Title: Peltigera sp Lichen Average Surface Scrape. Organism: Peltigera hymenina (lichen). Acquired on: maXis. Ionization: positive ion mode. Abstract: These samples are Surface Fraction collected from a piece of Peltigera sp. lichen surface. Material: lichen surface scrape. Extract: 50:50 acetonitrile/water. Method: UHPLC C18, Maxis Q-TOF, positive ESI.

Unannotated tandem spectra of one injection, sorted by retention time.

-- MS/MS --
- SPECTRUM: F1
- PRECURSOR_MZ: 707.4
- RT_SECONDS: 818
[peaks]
437.2 : 100
438.2 : 24
439.2 : 12
140.9 : 3
382.1 : 3
419.2 : 3

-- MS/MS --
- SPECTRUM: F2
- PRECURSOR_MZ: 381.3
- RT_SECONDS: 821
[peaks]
381.3 : 100
171.1 : 26
253.5 : 12
173.1 : 9
310.0 : 9
125.6 : 9
254.5 : 9
381.4 : 9
171.3 : 8
162.4 : 8
94.9 : 8
322.9 : 8
152.8 : 8
329.2 : 7
161.1 : 7
123.1 : 7
207.5 : 7
162.0 : 7

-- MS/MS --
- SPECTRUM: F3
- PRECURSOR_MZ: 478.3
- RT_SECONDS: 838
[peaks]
337.3 : 100
338.3 : 26
421.4 : 8
476.3 : 7
478.3 : 7
147.1 : 6
335.5 : 6
458.3 : 6
210.2 : 6
94.0 : 6
176.0 : 5
157.6 : 5
218.6 : 5
222.2 : 5
390.0 : 5
461.4 : 5
95.1 : 5
184.1 : 5

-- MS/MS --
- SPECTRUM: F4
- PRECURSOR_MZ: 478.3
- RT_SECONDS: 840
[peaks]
337.3 : 100
461.4 : 21
338.3 : 21
339.3 : 10
478.3 : 10
322.3 : 9
478.4 : 9
291.5 : 8
333.9 : 8
124.0 : 7
390.9 : 7
200.2 : 7
210.2 : 6
421.4 : 6
127.3 : 6
159.0 : 6
183.5 : 6
208.1 : 6

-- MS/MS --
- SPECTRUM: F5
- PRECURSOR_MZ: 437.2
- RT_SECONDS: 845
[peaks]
437.2 : 100
421.4 : 12
337.5 : 7
357.4 : 6
81.5 : 6
137.3 : 5
239.2 : 5
299.1 : 5
405.0 : 5
420.7 : 5
432.2 : 5
293.2 : 5
419.4 : 5
263.2 : 5
267.1 : 5
210.0 : 5
245.1 : 5
260.4 : 5

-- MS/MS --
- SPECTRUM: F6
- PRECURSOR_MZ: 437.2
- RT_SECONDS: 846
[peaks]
437.2 : 100
421.4 : 22
303.1 : 17
383.3 : 12
336.9 : 11
392.2 : 11
153.1 : 10
431.7 : 9
173.1 : 9
172.2 : 9
391.9 : 8
203.2 : 8
381.3 : 8
305.2 : 8
331.9 : 8
414.8 : 8
357.4 : 8
252.9 : 8

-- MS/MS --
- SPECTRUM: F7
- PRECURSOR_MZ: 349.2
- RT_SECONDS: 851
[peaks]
349.2 : 100
347.2 : 8
280.9 : 7
349.1 : 7
343.4 : 7
278.2 : 6
55.1 : 6
127.1 : 6
257.0 : 6
342.3 : 6
247.9 : 6
248.9 : 6
153.1 : 6
180.9 : 6
131.6 : 6
281.9 : 6
329.3 : 5
283.9 : 5

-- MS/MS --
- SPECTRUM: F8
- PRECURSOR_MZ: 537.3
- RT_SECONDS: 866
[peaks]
537.3 : 100
417.6 : 8
413.4 : 8
398.8 : 7
445.3 : 7
467.1 : 7
535.3 : 7
123.1 : 7
181.4 : 7
315.3 : 7
537.5 : 7
413.4 : 7
469.8 : 6
480.7 : 6
256.2 : 6
456.0 : 6
494.4 : 6
439.4 : 6

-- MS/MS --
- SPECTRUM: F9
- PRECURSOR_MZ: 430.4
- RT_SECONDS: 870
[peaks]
311.3 : 100
430.4 : 68
312.3 : 12
307.7 : 9
205.6 : 8
136.5 : 8
134.4 : 8
134.6 : 8
253.2 : 7
404.0 : 7
151.0 : 7
430.3 : 7
313.3 : 7
419.9 : 7
177.2 : 6
216.4 : 6
385.8 : 6
281.2 : 6

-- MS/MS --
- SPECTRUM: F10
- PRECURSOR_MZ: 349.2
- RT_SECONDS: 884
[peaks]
349.2 : 100
126.2 : 7
275.6 : 7
203.1 : 7
210.0 : 7
253.9 : 6
178.9 : 6
105.7 : 6
208.9 : 6
209.0 : 6
347.2 : 6
349.3 : 6
148.1 : 5
199.6 : 5

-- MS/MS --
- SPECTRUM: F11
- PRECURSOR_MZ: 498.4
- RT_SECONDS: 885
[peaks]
498.4 : 100
236.1 : 57
403.8 : 10
494.9 : 9
349.4 : 8
181.2 : 8
97.1 : 8
241.9 : 8
174.3 : 7
246.9 : 7
257.2 : 7
436.8 : 7
496.3 : 7
481.4 : 7
495.2 : 7
498.5 : 7
121.0 : 7
224.3 : 7

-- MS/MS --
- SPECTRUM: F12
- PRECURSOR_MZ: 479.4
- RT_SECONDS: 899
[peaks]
479.4 : 100
461.4 : 34
321.3 : 30
462.4 : 24
339.3 : 18
479.4 : 14
421.4 : 13
236.2 : 13
156.2 : 11
198.0 : 10
225.1 : 10
214.0 : 10
476.8 : 10
312.3 : 10
421.8 : 9
202.2 : 8
296.9 : 8
399.7 : 8

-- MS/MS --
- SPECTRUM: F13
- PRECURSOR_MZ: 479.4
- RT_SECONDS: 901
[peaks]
479.4 : 100
321.3 : 43
461.4 : 31
462.4 : 15
125.1 : 11
189.0 : 11
463.4 : 11
163.1 : 10
275.7 : 9
419.3 : 9
410.8 : 9
281.1 : 8
422.4 : 8
322.3 : 8
234.0 : 8
298.2 : 8
459.4 : 8
476.3 : 8

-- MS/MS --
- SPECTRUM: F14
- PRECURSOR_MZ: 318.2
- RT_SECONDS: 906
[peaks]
318.2 : 100
306.6 : 11
146.3 : 10
75.2 : 10
102.8 : 9
170.1 : 9
293.9 : 9
301.2 : 9
312.9 : 9
195.9 : 9
250.1 : 9
258.3 : 9
277.3 : 8
256.5 : 8
143.9 : 8
270.9 : 8
303.2 : 8
277.0 : 8

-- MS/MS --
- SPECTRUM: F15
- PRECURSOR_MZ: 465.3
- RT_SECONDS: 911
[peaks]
465.3 : 100
151.0 : 8
463.3 : 5
364.8 : 5
357.1 : 5
369.3 : 5
313.8 : 5
329.2 : 5
380.1 : 5
463.4 : 5
223.0 : 5
133.1 : 5
357.8 : 5
180.3 : 5
195.1 : 5
279.0 : 5
395.3 : 4
443.2 : 4

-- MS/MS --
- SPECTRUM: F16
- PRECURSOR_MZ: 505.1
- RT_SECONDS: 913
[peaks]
173.0 : 100
151.0 : 18
323.0 : 18
355.1 : 16
174.0 : 13
205.0 : 11
239.0 : 9
119.0 : 8
79.8 : 8
269.2 : 8
191.0 : 8
307.8 : 7
66.8 : 7
143.2 : 7
158.2 : 7
356.1 : 7
505.1 : 7
138.8 : 7

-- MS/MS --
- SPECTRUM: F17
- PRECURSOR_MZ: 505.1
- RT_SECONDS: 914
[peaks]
173.0 : 100
151.0 : 26
191.0 : 12
323.1 : 11
355.1 : 8
62.2 : 8
505.1 : 7
265.8 : 7
373.1 : 7
139.1 : 6
501.8 : 6
63.2 : 6
78.5 : 6
204.4 : 6
155.3 : 6
191.0 : 6
308.0 : 6
175.9 : 6

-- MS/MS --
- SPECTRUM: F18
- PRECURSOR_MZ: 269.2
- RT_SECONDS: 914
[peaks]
269.2 : 100
267.1 : 12
191.1 : 10
225.5 : 9
60.0 : 8
122.1 : 8
267.2 : 8
190.6 : 8
249.2 : 8
106.9 : 7
209.1 : 7
244.6 : 7
105.1 : 7
109.1 : 7
269.0 : 7
59.9 : 7
137.4 : 6
154.3 : 6

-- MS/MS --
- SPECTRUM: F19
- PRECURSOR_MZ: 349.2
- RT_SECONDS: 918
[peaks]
349.2 : 100
349.3 : 13
132.1 : 8
128.1 : 6
281.9 : 6
347.3 : 6
97.9 : 6
278.1 : 6
294.2 : 6
347.3 : 6
147.0 : 5
164.1 : 5
254.1 : 5
294.7 : 5
349.1 : 5
254.6 : 5
143.5 : 5
340.3 : 5

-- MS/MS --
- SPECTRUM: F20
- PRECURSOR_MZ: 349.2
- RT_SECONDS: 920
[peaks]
349.2 : 100
158.0 : 10
195.1 : 8
308.7 : 8
239.3 : 8
307.3 : 8
332.3 : 7
106.3 : 7
140.0 : 6
171.0 : 6
165.5 : 6
133.6 : 5
55.9 : 5

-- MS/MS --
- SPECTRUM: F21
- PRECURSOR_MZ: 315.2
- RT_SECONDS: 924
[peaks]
315.2 : 100
171.0 : 13
131.8 : 10
189.0 : 9
100.9 : 8
213.0 : 8
213.0 : 7
258.2 : 7
312.2 : 7
76.1 : 7
91.1 : 7
156.8 : 7
313.5 : 7
233.5 : 6
299.0 : 6
105.2 : 6
275.9 : 6
313.3 : 6

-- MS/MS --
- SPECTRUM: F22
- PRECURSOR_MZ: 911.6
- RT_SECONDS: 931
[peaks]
467.3 : 100
468.3 : 71
469.3 : 11
379.9 : 6
146.5 : 5
467.0 : 5
819.9 : 5
222.5 : 5
299.3 : 5
776.2 : 5
262.2 : 5
457.0 : 5
325.2 : 5
227.0 : 5
439.8 : 4
781.0 : 4
466.9 : 4
205.3 : 4

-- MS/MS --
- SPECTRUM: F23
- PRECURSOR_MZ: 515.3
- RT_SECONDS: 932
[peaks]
515.3 : 100
146.4 : 12
170.2 : 10
152.0 : 9
353.0 : 9
235.1 : 8
244.9 : 8
387.3 : 8
386.2 : 8
106.1 : 8
173.1 : 8
387.2 : 8
211.1 : 7
515.0 : 7
334.2 : 7
350.0 : 7
495.8 : 7
513.4 : 7

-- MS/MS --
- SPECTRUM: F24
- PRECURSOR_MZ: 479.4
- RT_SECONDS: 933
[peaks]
479.4 : 100
461.4 : 43
462.4 : 29
321.3 : 27
322.3 : 13
421.4 : 13
238.1 : 12
463.4 : 10
422.4 : 10
86.0 : 8
141.0 : 7
56.4 : 7
225.1 : 7
336.8 : 7
445.9 : 7
201.0 : 7
433.0 : 7
190.1 : 6

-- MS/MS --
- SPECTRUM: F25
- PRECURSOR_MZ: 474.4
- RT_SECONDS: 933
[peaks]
474.4 : 100
236.1 : 66
237.2 : 9
456.4 : 9
313.3 : 7
45.6 : 6
83.8 : 6
304.0 : 5
270.9 : 5
197.0 : 5
382.0 : 5
123.1 : 5
171.1 : 5
239.2 : 5
173.1 : 5
157.0 : 5
249.2 : 5
238.2 : 5

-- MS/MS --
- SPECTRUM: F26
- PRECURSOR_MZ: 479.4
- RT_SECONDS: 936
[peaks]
479.4 : 100
461.4 : 62
462.4 : 40
321.3 : 34
479.5 : 22
421.4 : 18
226.1 : 17
225.1 : 17
422.4 : 14
125.1 : 13
322.3 : 12
479.4 : 10
460.4 : 10
103.4 : 8
117.1 : 8
103.1 : 8
209.2 : 8
476.4 : 8

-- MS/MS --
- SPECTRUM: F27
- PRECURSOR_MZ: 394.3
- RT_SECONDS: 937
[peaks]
394.3 : 100
392.3 : 25
394.2 : 10
173.0 : 8
130.0 : 7
204.8 : 7
320.7 : 7
375.2 : 7
308.3 : 6
325.3 : 6
367.0 : 6
394.0 : 6
168.1 : 6
201.0 : 6
368.7 : 6
297.2 : 6
329.3 : 6
177.1 : 5

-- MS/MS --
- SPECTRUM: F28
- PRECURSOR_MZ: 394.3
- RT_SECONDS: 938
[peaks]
394.3 : 100
394.2 : 19
392.3 : 12
394.1 : 8
227.5 : 6
187.0 : 6
287.1 : 6
356.2 : 6
391.2 : 6
332.0 : 6
204.6 : 6
93.1 : 6
241.9 : 6
385.2 : 5
172.1 : 5
286.9 : 5
112.9 : 5
141.4 : 5

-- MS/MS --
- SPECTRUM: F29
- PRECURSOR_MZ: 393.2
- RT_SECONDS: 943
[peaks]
393.2 : 100
390.3 : 10
390.2 : 9
391.3 : 9
314.1 : 9
198.4 : 9
336.1 : 8
327.2 : 8
338.1 : 8
128.5 : 8
346.2 : 8
393.3 : 8
322.1 : 7
383.0 : 7
331.8 : 7
321.1 : 7
246.8 : 7
393.3 : 7

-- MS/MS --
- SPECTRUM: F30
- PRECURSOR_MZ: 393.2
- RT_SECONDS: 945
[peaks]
393.2 : 100
390.3 : 20
391.3 : 12
391.3 : 11
340.0 : 9
244.2 : 9
322.3 : 9
159.2 : 8
176.0 : 8
374.7 : 8
269.1 : 8
240.6 : 7
360.2 : 7
393.3 : 7
196.2 : 7
198.9 : 7
333.2 : 7
346.2 : 7
